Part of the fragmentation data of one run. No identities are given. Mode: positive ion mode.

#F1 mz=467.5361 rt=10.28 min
149.0777 205
162.1290 192
187.0274 144
204.9833 219
229.2357 144
282.2085 137
327.0783 144
359.2182 226
386.9767 137
401.0060 130
405.2623 130
407.2588 219
419.1127 144
426.9975 137
464.4247 609
465.2359 294
465.4261 452
467.5363 999

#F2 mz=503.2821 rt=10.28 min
175.0945 44
247.0457 51
258.9818 59
297.1435 55
344.0912 76
365.2505 51
387.2002 80
399.2290 102
400.2416 57
409.1119 53
411.2637 68
415.2257 49
437.1977 99
458.2778 63
501.2003 55
501.3326 93
501.3743 171
503.2790 999

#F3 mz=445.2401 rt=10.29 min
132.0740 51
140.0587 62
143.1094 53
157.0797 45
214.1402 49
247.1757 37
266.9832 37
288.2726 39
303.1428 51
353.2330 43
398.9654 45
399.2291 123
400.2400 148
412.3336 41
425.3117 86
443.2982 146
443.3214 199
445.2399 999

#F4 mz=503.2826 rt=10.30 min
131.0720 63
168.0736 57
175.1308 55
183.0628 48
209.1331 55
259.0515 52
424.9810 67
438.1967 44
457.2849 84
458.2799 48
463.7953 67
478.8082 122
500.0468 63
500.3618 67
501.2721 48
501.3497 115
501.4300 54
503.2821 999

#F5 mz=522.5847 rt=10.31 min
80.9492 321
205.9433 165
207.1512 156
222.0804 174
259.1350 220
270.2736 376
351.3842 165
383.2783 202
420.2950 257
454.9245 174
457.2768 192
479.3220 165
480.3192 999
504.4146 220
509.3773 257
520.3611 183
520.4628 211
521.0057 247

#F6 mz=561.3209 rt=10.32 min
219.0978 49
223.1585 51
254.1860 41
299.3088 83
327.3371 40
330.8614 64
411.2631 41
426.1314 43
450.9804 40
457.2825 59
480.3385 41
499.7878 37
515.3291 146
547.2733 65
559.3226 52
559.3809 919
559.5211 272
561.3259 999

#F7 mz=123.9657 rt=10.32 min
122.9619 66
123.0934 55
123.9640 586
124.0378 30
124.0863 999

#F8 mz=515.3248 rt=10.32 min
119.0814 72
146.0957 72
240.2727 75
273.2102 59
347.1691 65
399.7908 56
424.4166 59
444.1744 65
463.1767 106
469.1249 106
469.3032 156
481.3368 59
496.2755 84
503.3077 115
512.5018 56
513.2797 106
513.5109 184
515.3222 999

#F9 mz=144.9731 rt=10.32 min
121.9649 999
123.9625 21
131.9605 616

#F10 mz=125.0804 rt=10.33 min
83.0616 999

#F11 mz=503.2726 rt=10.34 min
86.0937 220
87.0403 509
181.0810 190
225.1140 340
336.9710 250
340.3338 250
371.3444 220
399.2295 999
457.3830 190
458.2635 300
465.0071 180
476.2267 270
483.3738 310
485.3526 210
501.1105 190
501.3105 220
501.3750 689
501.5150 180

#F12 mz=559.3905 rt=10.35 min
82.0638 544
87.0414 309
145.0827 309
195.2081 323
203.1261 999
310.2466 279
366.9836 309
387.1821 309
450.2746 323
457.2737 602
473.2857 367
487.3077 353
515.3206 779
519.2599 323
549.1956 573
556.3987 338
557.3830 529
557.4429 353

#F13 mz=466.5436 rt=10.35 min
213.0607 102
228.8842 135
239.1459 107
255.2345 135
282.2347 186
342.1803 113
347.2362 119
397.2215 107
407.2466 147
420.3684 124
421.3554 135
428.0048 113
436.3934 90
464.3073 90
464.3641 147
464.4203 999
464.4850 130

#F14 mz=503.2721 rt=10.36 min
101.0699 44
223.7585 40
291.1797 61
341.1802 57
353.2361 47
368.9981 57
399.2359 93
411.2699 80
421.2345 57
457.2754 44
458.2739 72
483.3474 49
500.0781 44
501.2507 47
501.2985 85
501.3365 78
501.3906 131
503.2786 999

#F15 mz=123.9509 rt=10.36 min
83.0582 999

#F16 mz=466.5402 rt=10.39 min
89.0614 165
90.9762 304
109.1048 269
187.1396 278
223.0613 191
239.1432 243
242.2865 182
255.2361 182
287.1934 382
292.9865 208
311.1655 191
428.7267 139
453.3261 243
463.5044 278
464.3155 200
464.4253 999

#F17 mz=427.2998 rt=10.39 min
90.9778 53
221.0888 49
256.1054 40
339.1158 34
343.1710 43
367.1375 25
370.2180 27
381.2664 24
383.2236 35
386.9633 24
387.9459 43
424.5002 30
425.2758 30
425.3953 34
427.3017 999

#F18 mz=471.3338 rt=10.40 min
79.0504 36
83.0853 46
175.9533 32
231.2478 44
242.2923 40
249.1092 42
268.9675 44
269.1207 33
294.9575 43
386.9865 35
400.9965 38
410.9903 32
468.3539 58
468.4412 38
468.4813 36
469.2251 35
469.4170 62
471.3282 999

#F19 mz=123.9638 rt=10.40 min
122.9277 24
123.0589 26
123.0896 44
123.9633 999
124.0394 34
124.0852 967

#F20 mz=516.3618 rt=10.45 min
201.0408 108
233.1758 170
240.0342 114
300.1496 114
386.3817 131
401.4381 182
428.2719 159
431.9790 165
457.0733 170
479.3173 91
511.5395 182
513.4897 136
514.3656 91
514.4366 193
514.5421 114
516.3591 999

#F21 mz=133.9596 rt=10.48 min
121.9654 25
122.9698 40
123.9292 35
123.9627 999
133.9589 532

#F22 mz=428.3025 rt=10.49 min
189.0889 299
190.9657 280
221.1172 224
258.8954 271
363.1928 159
406.9783 159
425.5004 289
426.4116 383
428.3089 999

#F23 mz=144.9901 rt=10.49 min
121.9648 999
131.9606 604

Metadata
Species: Homo sapiens
Acquired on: maXis impact HD
Preparation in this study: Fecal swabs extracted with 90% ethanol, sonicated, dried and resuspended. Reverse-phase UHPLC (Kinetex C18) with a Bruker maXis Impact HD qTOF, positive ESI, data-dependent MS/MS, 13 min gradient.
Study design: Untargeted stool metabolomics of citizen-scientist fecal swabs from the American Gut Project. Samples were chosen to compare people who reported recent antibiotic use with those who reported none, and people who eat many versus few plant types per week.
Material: stool (fecal swab)
Extract: 90% ethanol-water
Method: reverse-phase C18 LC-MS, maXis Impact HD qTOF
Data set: American Gut Phase 1 - Metabolomics
Keywords: human, stool, fecal, metabolome
Repository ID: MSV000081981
